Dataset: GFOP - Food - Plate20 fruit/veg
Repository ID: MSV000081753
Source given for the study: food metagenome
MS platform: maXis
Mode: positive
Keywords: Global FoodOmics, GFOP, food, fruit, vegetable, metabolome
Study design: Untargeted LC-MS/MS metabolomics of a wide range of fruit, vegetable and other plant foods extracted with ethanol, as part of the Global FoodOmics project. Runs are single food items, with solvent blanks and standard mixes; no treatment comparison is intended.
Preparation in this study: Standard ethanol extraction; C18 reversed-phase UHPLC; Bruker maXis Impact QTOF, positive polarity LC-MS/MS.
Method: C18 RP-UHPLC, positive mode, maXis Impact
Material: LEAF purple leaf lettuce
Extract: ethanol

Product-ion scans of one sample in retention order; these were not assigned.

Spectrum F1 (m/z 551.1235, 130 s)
#m/z (Th)	norm. int.
135.0441	0.06
145.0282	0.05
163.0383	1.00
164.0414	0.10
273.0280	0.07
374.0742	0.06
393.0490	0.09
411.0598	0.16
429.0719	0.20

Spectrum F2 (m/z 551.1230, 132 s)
#m/z (Th)	norm. int.
135.0443	0.05
145.0255	0.08
163.0387	1.00
164.0418	0.11
195.0876	0.06
231.0162	0.06
273.0266	0.05
393.0519	0.07
405.0749	0.05
411.0599	0.13
429.0679	0.16
430.0701	0.05

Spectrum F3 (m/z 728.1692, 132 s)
#m/z (Th)	norm. int.
163.0388	0.47
164.0424	0.04
355.1024	0.11
374.0757	0.04
377.0843	1.00
378.0874	0.12

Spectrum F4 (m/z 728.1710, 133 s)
#m/z (Th)	norm. int.
163.0387	0.46
355.1025	0.11
377.0843	1.00
378.0880	0.12

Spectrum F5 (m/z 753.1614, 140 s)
#m/z (Th)	norm. int.
163.0379	0.07
377.0862	0.18
399.0667	1.00
400.0700	0.19
401.0725	0.05

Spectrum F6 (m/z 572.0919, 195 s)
#m/z (Th)	norm. int.
137.0231	0.24
271.0422	0.26
287.0535	0.08
305.0657	0.13
309.0358	0.33
327.0493	1.00
328.0542	0.08
361.0273	0.10
379.0335	0.11
489.1015	0.10
505.0624	0.09
513.1014	0.15
531.1108	0.37
532.1118	0.07
557.0886	0.09

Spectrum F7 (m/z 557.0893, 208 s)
#m/z (Th)	norm. int.
137.0240	0.18
287.0561	1.00
288.0587	0.30
306.0631	0.04
309.0356	0.73
310.0387	0.10
311.0537	0.30
313.0723	0.04
343.0125	0.08
361.0264	0.18
379.0299	0.15
380.0375	0.06
471.0963	0.07
505.0687	0.12
513.0374	0.06
513.1025	0.50
514.1068	0.12

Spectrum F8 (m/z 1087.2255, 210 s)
#m/z (Th)	norm. int.
287.0551	0.67
288.0575	0.09
535.1088	1.00
536.1140	0.27
537.1136	0.05
557.0905	0.05

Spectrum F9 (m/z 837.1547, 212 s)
#m/z (Th)	norm. int.
287.0536	0.13
327.0512	0.07
435.0724	0.08
571.0872	0.16
572.0958	0.07
589.0978	1.00
590.1021	0.35
591.1071	0.10
837.1526	0.38

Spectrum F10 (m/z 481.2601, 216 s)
#m/z (Th)	norm. int.
303.0495	0.18
304.0533	0.02
481.2618	1.00

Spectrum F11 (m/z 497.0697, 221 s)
#m/z (Th)	norm. int.
117.0316	0.05
135.0426	0.08
145.0292	0.09
163.0386	1.00
164.0415	0.16
173.0054	0.38
185.0201	0.59
186.0247	0.09
218.9999	0.06
237.0061	0.06
289.0510	0.04
335.0396	0.36
336.0419	0.07
409.1821	0.07
451.1951	0.21
452.1979	0.05
495.1805	0.24

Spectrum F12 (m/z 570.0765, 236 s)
#m/z (Th)	norm. int.
271.0429	0.12
303.0498	1.00
304.0531	0.17
324.0237	0.20
325.0321	0.26
340.9995	0.06
359.0099	0.11
377.0171	0.29
378.0261	0.05
395.0290	0.25
419.0316	0.04
487.0844	0.10
503.0506	0.20
504.0536	0.05
521.0596	0.14
522.0621	0.05
527.0514	0.08
529.0988	0.21

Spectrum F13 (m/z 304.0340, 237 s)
#m/z (Th)	norm. int.
137.0229	0.46
153.0174	0.81
163.0392	0.20
201.0537	0.58
229.0480	1.00
247.0630	0.22
257.0429	0.48
285.0399	0.24
286.0439	0.23

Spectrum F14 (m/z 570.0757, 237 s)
#m/z (Th)	norm. int.
127.0388	0.04
227.0547	0.07
271.0413	0.20
303.0496	1.00
304.0537	0.18
324.0244	0.22
325.0307	0.34
326.0361	0.05
340.9966	0.07
359.0100	0.10
377.0191	0.28
378.0233	0.05
395.0293	0.21
396.0317	0.06
487.0854	0.11
503.0487	0.19
504.0552	0.05
521.0583	0.17
527.0515	0.07
529.0948	0.26
530.1024	0.05

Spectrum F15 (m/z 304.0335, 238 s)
#m/z (Th)	norm. int.
137.0227	0.39
137.0613	0.42
153.0172	1.00
163.0400	0.26
165.0200	0.32
183.0459	0.24
201.0580	0.29
228.0480	0.24
229.0490	0.83
247.0576	0.24
257.0397	0.39
285.0414	0.25

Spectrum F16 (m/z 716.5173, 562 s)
#m/z (Th)	norm. int.
109.1012	0.07
123.1179	0.06
148.9991	0.06
183.0408	0.05
239.2386	0.06
263.2405	0.08
313.2741	0.07
573.4907	0.06
575.5016	1.00
576.4464	0.05
576.5057	0.40
577.5268	0.09
589.5147	0.11
595.4794	0.05
599.5060	0.06
621.4962	0.08

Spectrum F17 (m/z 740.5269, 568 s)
#m/z (Th)	norm. int.
120.9657	0.11
148.9977	0.09
164.0080	0.31
194.9989	0.04
306.2787	1.00
307.2837	0.17
308.2928	0.06
337.2742	0.31
338.2712	0.08
461.2031	0.05
575.5052	0.20
576.5107	0.08
597.4888	0.29
598.4891	0.09
599.4978	0.22
601.5226	0.06
695.4075	0.05
695.4611	0.18
696.4743	0.06
738.4965	0.24

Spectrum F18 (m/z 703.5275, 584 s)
#m/z (Th)	norm. int.
95.0841	0.08
97.1003	0.05
109.1012	0.05
123.1168	0.08
135.1178	0.07
149.1322	0.04
155.0112	0.04
183.0424	0.15
239.2380	0.11
263.2327	0.08
313.2716	0.14
337.2718	0.09
574.4963	0.15
575.5052	1.00
576.5090	0.51
577.5170	0.81
578.5211	0.41
579.5318	0.09
603.5390	0.05

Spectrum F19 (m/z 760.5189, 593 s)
#m/z (Th)	norm. int.
184.0726	1.00
185.0762	0.09
573.4915	0.05
575.5032	0.35
576.5055	0.17
577.5186	0.10
599.5034	0.06
757.5457	0.05

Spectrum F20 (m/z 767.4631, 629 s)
#m/z (Th)	norm. int.
109.1019	0.03
170.9807	0.07
183.0444	0.06
195.0007	0.05
323.1987	0.08
325.2106	0.06
335.2582	0.05
465.2409	0.04
467.2554	0.06
487.2245	0.05
489.2354	0.15
577.5220	0.06
578.5188	0.14
597.3958	0.03
597.4883	0.34
598.4908	0.14
627.5295	0.04
767.4614	1.00

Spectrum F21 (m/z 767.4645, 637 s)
#m/z (Th)	norm. int.
170.9786	0.03
183.0421	0.06
195.0034	0.17
261.2205	0.04
313.2779	0.04
323.1947	0.06
324.1974	0.03
325.2156	0.07
335.2537	0.07
465.2376	0.04
467.2485	0.03
487.2210	0.05
488.2309	0.03
489.2365	0.04
573.4927	0.03
577.5220	0.06
578.5230	0.09
579.5282	0.03
597.4886	0.30
598.4907	0.10
599.4978	0.05
767.4613	1.00

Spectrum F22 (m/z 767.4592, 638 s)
#m/z (Th)	norm. int.
170.9839	0.04
183.0436	0.06
195.0020	0.14
313.2746	0.06
323.1973	0.07
324.2079	0.04
325.2133	0.10
335.2507	0.06
467.2553	0.05
487.2167	0.04
489.2381	0.09
577.5229	0.07
578.5200	0.12
579.5288	0.04
597.4879	0.31
598.4924	0.08
599.4989	0.04
767.4628	1.00

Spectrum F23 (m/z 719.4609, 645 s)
#m/z (Th)	norm. int.
121.1010	0.04
133.1005	0.04
148.9974	0.38
183.0428	0.12
261.2190	0.05
263.2356	0.07
335.2635	0.07
337.2759	0.06
573.4866	0.10
575.5056	0.20
576.5103	0.08
577.5201	0.24
578.5275	0.06
593.4537	0.07
595.4730	0.12
596.4730	0.05
597.4882	1.00
598.4920	0.18
599.5055	0.11
621.4877	0.10
622.4861	0.06
719.4670	0.17

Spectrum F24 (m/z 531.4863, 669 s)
#m/z (Th)	norm. int.
82.9432	0.04
531.4846	1.00

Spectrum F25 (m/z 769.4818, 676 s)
#m/z (Th)	norm. int.
170.9800	0.10
195.0027	0.07
323.1902	0.02
325.2124	0.15
326.2101	0.04
329.2419	0.02
467.2557	0.15
468.2597	0.02
487.2127	0.02
489.2334	0.11
490.2366	0.03
573.4883	0.04
599.5140	0.06
600.5139	0.02
601.5180	0.02
767.4615	0.21
769.4760	1.00

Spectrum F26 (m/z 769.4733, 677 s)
#m/z (Th)	norm. int.
124.9359	0.01
170.9787	0.05
195.0033	0.05
323.1916	0.02
325.2125	0.12
326.2169	0.03
337.2650	0.01
467.2487	0.08
468.2435	0.02
469.2615	0.02
487.2357	0.01
489.2364	0.15
490.2354	0.02
599.5042	0.03
600.5142	0.03
601.5209	0.01
767.4641	0.14
769.4754	1.00

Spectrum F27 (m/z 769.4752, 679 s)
#m/z (Th)	norm. int.
170.9785	0.03
195.0022	0.05
325.2126	0.13
326.2126	0.03
337.2635	0.01
465.2380	0.01
467.2567	0.09
468.2574	0.02
489.2354	0.11
490.2406	0.02
597.4918	0.01
599.5080	0.05
600.4996	0.02
767.3821	0.01
767.4602	0.11
769.4764	1.00

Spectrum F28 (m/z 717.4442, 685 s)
#m/z (Th)	norm. int.
124.9377	0.05
148.9968	0.34
263.2326	0.05
461.2046	0.19
573.4908	0.24
574.4905	0.07
575.4982	0.10
595.4725	0.21
599.5032	0.09
621.4864	0.09
622.4909	0.05
717.4424	1.00

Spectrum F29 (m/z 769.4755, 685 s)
#m/z (Th)	norm. int.
170.9796	0.04
195.0018	0.01
325.2123	0.11
326.2153	0.03
337.2707	0.01
433.2080	0.01
467.2556	0.09
468.2582	0.02
489.2365	0.12
490.2354	0.03
491.2407	0.01
599.5028	0.05
600.5086	0.02
767.4581	0.03
769.4767	1.00

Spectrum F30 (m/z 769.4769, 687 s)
#m/z (Th)	norm. int.
170.9792	0.04
183.0403	0.01
195.0026	0.02
325.2112	0.15
326.2126	0.02
337.2784	0.01
433.2146	0.01
467.2549	0.10
468.2528	0.02
489.2356	0.14
490.2405	0.03
491.2491	0.01
599.5057	0.04
600.5079	0.02
767.4657	0.02
769.4764	1.00

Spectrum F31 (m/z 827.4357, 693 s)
#m/z (Th)	norm. int.
769.4744	1.00
770.4789	0.50
771.4901	0.15
773.5084	0.04
827.4351	0.04

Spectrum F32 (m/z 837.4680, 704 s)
#m/z (Th)	norm. int.
148.9984	0.07
325.2076	0.05
467.2500	0.05
489.2345	0.06
769.4764	1.00
770.4830	0.56
771.4894	0.13

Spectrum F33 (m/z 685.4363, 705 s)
#m/z (Th)	norm. int.
609.4074	0.01
685.4366	1.00

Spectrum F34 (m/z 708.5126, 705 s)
#m/z (Th)	norm. int.
439.2065	0.07
495.2647	0.55
496.2720	0.23
497.2743	0.04
551.3285	0.85
552.3325	0.37
607.3916	1.00
608.3961	0.40
609.4016	0.08
663.4537	0.84
664.4573	0.43
665.4573	0.07

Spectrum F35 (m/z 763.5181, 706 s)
#m/z (Th)	norm. int.
101.0710	1.00
195.0036	0.04
325.2088	0.16
467.2510	0.09
489.2298	0.10

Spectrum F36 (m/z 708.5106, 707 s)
#m/z (Th)	norm. int.
439.2024	0.10
495.2671	0.65
496.2687	0.22
497.2739	0.04
551.3300	0.90
552.3321	0.33
553.3370	0.07
607.3925	1.00
608.3950	0.40
609.3972	0.08
663.4558	0.89
664.4569	0.41
665.4617	0.09

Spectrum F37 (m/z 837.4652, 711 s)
#m/z (Th)	norm. int.
467.2545	0.06
769.4755	1.00
770.4810	0.51
771.4912	0.16
773.5035	0.08

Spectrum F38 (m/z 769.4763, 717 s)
#m/z (Th)	norm. int.
170.9807	0.04
194.9996	0.01
211.0145	0.01
325.2108	0.12
326.2164	0.02
329.2429	0.01
433.2083	0.01
467.2551	0.08
468.2578	0.02
489.2369	0.12
490.2381	0.02
491.2426	0.01
599.5070	0.02
600.4993	0.01
767.4578	0.01
769.4766	1.00

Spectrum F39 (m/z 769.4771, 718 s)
#m/z (Th)	norm. int.
170.9799	0.03
195.0016	0.01
325.2124	0.11
326.2160	0.02
327.2148	0.01
433.2112	0.01
467.2532	0.08
468.2585	0.02
489.2360	0.11
490.2406	0.03
491.2389	0.01
599.5067	0.02
741.4545	0.01
767.4636	0.01
769.4771	1.00

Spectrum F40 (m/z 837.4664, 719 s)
#m/z (Th)	norm. int.
325.2117	0.06
467.2541	0.04
769.4777	1.00
770.3748	0.04
770.4772	0.50
771.4865	0.17
773.5078	0.05

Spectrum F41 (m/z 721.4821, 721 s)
#m/z (Th)	norm. int.
95.0863	0.06
123.1160	0.05
148.9970	1.00
167.0084	0.05
263.2381	0.16
337.2774	0.10
465.2344	0.10
573.4916	0.11
574.4986	0.05
575.5102	0.10
577.5201	0.10
595.4660	0.28
596.4788	0.14
597.4830	0.20
599.5013	0.83
600.5074	0.17
621.4916	0.07
623.5018	0.06
685.4320	0.06
718.4459	0.11
719.4603	0.10
721.4756	0.48

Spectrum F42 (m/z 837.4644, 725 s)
#m/z (Th)	norm. int.
769.4759	1.00
770.4800	0.42
771.4858	0.14
773.5025	0.06

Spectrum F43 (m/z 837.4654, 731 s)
#m/z (Th)	norm. int.
769.4756	1.00
770.4813	0.49
771.4840	0.14
773.4960	0.06

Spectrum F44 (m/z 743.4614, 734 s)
#m/z (Th)	norm. int.
148.9972	1.00
167.0087	0.05
263.2379	0.09
465.2383	0.04
467.2552	0.18
485.2606	0.04
599.5066	0.58
600.5033	0.16
621.4853	0.80
622.4899	0.23
639.4959	0.05
741.4416	0.05
743.4594	0.27

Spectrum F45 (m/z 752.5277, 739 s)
#m/z (Th)	norm. int.
148.9968	1.00
150.0014	0.04
167.0087	0.05
467.2538	0.08
468.2566	0.06
469.2591	0.07
600.5168	0.05
601.5152	0.18
603.5327	0.20
604.5378	0.09
621.4791	0.04
622.4869	0.11
623.4957	0.40
624.5029	0.10
625.5184	0.37
626.5156	0.12
627.5243	0.07
641.5028	0.05
748.4951	0.09
749.5015	0.71
750.5143	0.19
752.5315	0.30

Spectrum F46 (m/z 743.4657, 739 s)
#m/z (Th)	norm. int.
123.1147	0.04
148.9974	1.00
167.0091	0.04
263.2377	0.07
467.2523	0.18
468.2535	0.04
485.2669	0.04
599.5048	0.55
600.5043	0.13
621.4861	0.80
622.4894	0.21
639.4975	0.05
743.4622	0.24

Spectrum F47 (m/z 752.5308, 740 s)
#m/z (Th)	norm. int.
148.9973	1.00
150.0007	0.07
167.0071	0.05
467.2563	0.07
468.2532	0.07
469.2627	0.06
600.5042	0.09
601.5146	0.22
602.5198	0.06
603.5337	0.13
604.5415	0.08
622.4868	0.16
623.4944	0.32
624.4998	0.09
625.5167	0.26
626.5232	0.16
748.4995	0.16
749.4999	0.49
750.5060	0.15
752.5245	0.24

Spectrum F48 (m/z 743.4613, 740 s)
#m/z (Th)	norm. int.
95.0853	0.05
148.9973	0.94
263.2387	0.07
465.2373	0.06
467.2514	0.14
485.2626	0.05
599.5035	0.59
600.5075	0.17
621.4855	1.00
622.4899	0.24
743.4606	0.30

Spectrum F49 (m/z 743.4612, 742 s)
#m/z (Th)	norm. int.
148.9978	1.00
263.2359	0.05
465.2387	0.05
467.2523	0.17
599.5035	0.46
600.5069	0.12
621.4864	0.85
622.4879	0.20
743.4611	0.28

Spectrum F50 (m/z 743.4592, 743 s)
#m/z (Th)	norm. int.
148.9968	1.00
167.0090	0.05
263.2368	0.05
465.2361	0.05
467.2534	0.15
468.2584	0.04
599.5052	0.54
600.5088	0.15
621.4852	0.95
622.4883	0.20
743.4615	0.29

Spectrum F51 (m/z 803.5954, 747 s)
#m/z (Th)	norm. int.
187.0372	0.50
226.9524	0.05
451.2661	0.06
639.4767	0.05
639.5485	0.86
640.5540	0.34
641.5606	0.09
744.4606	0.09
803.5955	1.00

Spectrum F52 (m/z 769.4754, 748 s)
#m/z (Th)	norm. int.
170.9784	0.04
226.9520	0.01
325.2106	0.14
326.2148	0.02
327.2177	0.01
433.2134	0.01
467.2563	0.10
468.2586	0.03
489.2351	0.13
490.2389	0.04
491.2364	0.01
599.4974	0.01
767.4614	0.02
769.4758	1.00

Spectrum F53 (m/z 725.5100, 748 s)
#m/z (Th)	norm. int.
109.1009	0.08
121.1002	0.08
148.9969	1.00
149.9996	0.06
167.0047	0.05
226.9535	0.07
263.2374	0.08
337.2705	0.06
467.2558	0.06
574.4888	0.10
577.5209	0.14
578.5267	0.06
596.4713	0.20
597.4841	0.19
599.5023	0.77
600.5065	0.39
601.5083	0.12
685.4294	0.06
722.4764	0.18
723.4898	0.27
725.5059	0.67

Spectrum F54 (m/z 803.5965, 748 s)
#m/z (Th)	norm. int.
187.0355	0.46
226.9524	0.05
639.5453	0.73
640.5485	0.30
743.4630	0.10
786.5849	0.06
803.5989	1.00

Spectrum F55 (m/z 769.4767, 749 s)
#m/z (Th)	norm. int.
170.9788	0.05
226.9504	0.01
325.2119	0.15
326.2172	0.02
433.2136	0.01
467.2551	0.11
468.2573	0.03
489.2359	0.13
490.2404	0.04
599.5086	0.01
767.4645	0.01
769.4756	1.00

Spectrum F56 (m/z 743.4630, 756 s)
#m/z (Th)	norm. int.
109.1010	0.05
148.9966	1.00
167.0065	0.05
263.2376	0.05
467.2529	0.19
599.5029	0.49
600.5056	0.15
621.4847	0.88
622.4895	0.17
639.4901	0.06
743.4604	0.34

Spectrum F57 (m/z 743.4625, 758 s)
#m/z (Th)	norm. int.
148.9974	1.00
167.0068	0.05
263.2360	0.06
465.2402	0.04
467.2536	0.23
599.5040	0.42
600.5081	0.14
621.4853	0.80
622.4883	0.17
639.5025	0.04
743.4628	0.30

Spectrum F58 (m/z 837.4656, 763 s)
#m/z (Th)	norm. int.
325.2112	0.05
489.2387	0.06
769.4757	1.00
770.3960	0.05
770.4787	0.41
771.4810	0.14
773.4988	0.06
774.5175	0.04

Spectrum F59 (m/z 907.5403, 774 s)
#m/z (Th)	norm. int.
553.2219	1.00
554.2263	0.34
555.2328	0.04
597.2109	0.09
628.2355	0.05
629.2419	0.48
630.2387	0.20
769.4784	0.31
770.4761	0.16
771.4791	0.06
907.5342	0.41

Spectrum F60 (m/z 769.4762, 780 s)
#m/z (Th)	norm. int.
170.9798	0.05
195.0014	0.01
226.9517	0.02
325.2118	0.15
326.2117	0.03
329.2389	0.01
433.2154	0.01
467.2550	0.10
468.2589	0.03
469.2563	0.01
489.2351	0.14
490.2397	0.04
599.4952	0.01
600.5107	0.01
767.4588	0.02
769.4768	1.00

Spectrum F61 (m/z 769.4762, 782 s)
#m/z (Th)	norm. int.
170.9792	0.06
195.0001	0.02
325.2114	0.15
326.2146	0.03
329.2460	0.01
433.2118	0.01
467.2520	0.10
468.2602	0.03
469.2603	0.01
489.2358	0.14
490.2374	0.04
491.2495	0.01
493.2643	0.01
599.5020	0.01
767.4608	0.02
769.4764	1.00

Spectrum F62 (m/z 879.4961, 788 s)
#m/z (Th)	norm. int.
283.0192	0.05
286.9906	0.70
287.9956	0.06
305.0013	0.07
879.4987	1.00
